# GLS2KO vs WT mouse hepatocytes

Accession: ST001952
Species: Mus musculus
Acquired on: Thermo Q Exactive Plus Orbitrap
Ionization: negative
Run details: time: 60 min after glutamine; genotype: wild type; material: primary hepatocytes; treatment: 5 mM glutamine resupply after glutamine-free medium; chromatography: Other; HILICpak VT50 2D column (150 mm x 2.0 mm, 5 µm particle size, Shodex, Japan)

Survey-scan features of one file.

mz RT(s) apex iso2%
127.0512 1478 3.7e5 -
145.0143 1490 4.7e5 -
126.7588 1490 3.9e5 -
127.0511 1490 3.6e5 -
158.9786 1491 6.8e5 -
127.0510 1497 5.8e5 -
126.7590 1500 3.8e5 -
127.0511 1506 4.8e5 -
112.9857 1513 5.1e6 1
102.9568 1513 4.0e5 -
276.7994 1520 6.5e6 -
248.8434 1520 1.0e6 -
127.0511 1520 5.4e5 -
127.0510 1528 3.7e5 -
126.9050 1530 6.2e7 -
194.8926 1530 4.8e5 -
85.0044 1530 4.1e5 -
346.0564 1547 6.0e5 -
127.0510 1549 3.4e5 -
126.7588 1553 3.6e5 -
98.9491 1554 6.3e6 -
100.9461 1554 2.1e6 -
127.0514 1555 4.0e5 -
174.9562 1572 5.0e5 -
127.0511 1572 4.0e5 -
174.9562 1579 6.7e5 -
174.0774 1582 5.2e5 -
127.0511 1584 4.2e5 -
126.7588 1584 4.0e5 -
126.9050 1586 4.0e7 -
75.0088 1586 3.9e6 -
662.1048 1587 4.3e5 5
100.9461 1594 1.5e6 -
126.7589 1598 4.3e5 -
127.0513 1598 4.2e5 -
126.7588 1605 4.4e5 -
127.0511 1607 5.1e5 -
98.9491 1612 5.6e6 -
75.0088 1612 4.0e6 -
100.9461 1612 1.8e6 -
103.0401 1612 3.4e5 -
126.7588 1634 5.0e5 -
127.0509 1635 5.0e5 -
102.0561 1635 3.5e5 -
126.7588 1650 4.3e5 -
127.0511 1651 4.9e5 -
126.7590 1662 3.7e5 -
126.9050 1663 6.3e7 -
98.9491 1663 6.1e6 -
371.9333 1663 4.4e6 -
100.9461 1663 2.0e6 -
248.8433 1663 1.3e6 -
172.0980 1663 4.1e5 -
127.0511 1669 3.5e5 -
127.0510 1683 3.5e5 -
126.7587 1685 4.2e5 -
127.0511 1694 3.9e5 -
127.0510 1702 4.7e5 -
126.7587 1702 4.1e5 -
250.8404 1704 3.9e5 -
127.0510 1713 5.3e5 -
126.7586 1713 4.3e5 -
127.0513 1715 4.3e5 -
276.7993 1732 7.9e6 -
380.7146 1732 8.9e5 -
102.0561 1732 3.5e5 -
127.0509 1747 4.4e5 -
126.7588 1748 4.2e5 -
127.0512 1758 3.7e5 -
174.9562 1765 4.4e6 -
127.0511 1765 4.4e5 -
126.7587 1766 4.1e5 -
242.9436 1766 4.0e5 -
316.7395 1847 1.0e6 -
318.7377 1847 4.3e5 -
224.9032 1878 7.7e5 -
75.0088 1893 4.8e6 1
194.8926 1893 6.3e5 -
75.0087 1924 4.1e6 -
191.0199 1926 1.1e6 1
611.1476 1926 9.5e5 6
98.9491 1929 9.9e5 -
75.0088 1932 4.5e6 -
126.9050 1943 2.2e7 -
224.9032 1943 6.4e5 -
112.9857 1949 1.9e6 -
276.7994 1949 9.8e5 -
126.9050 1962 2.2e7 -
224.9032 1962 6.8e5 -
98.9491 1968 6.3e5 -
75.0088 1998 4.3e6 -
112.9857 1998 2.0e6 -
126.9050 2017 1.9e7 -
194.8925 2017 6.0e5 -
75.0088 2036 3.3e6 -
75.0088 2051 4.1e6 -
112.9857 2051 2.0e6 -
75.0088 2383 2.2e6 -
126.9050 2429 8.9e6 -
75.0088 2450 2.3e6 -
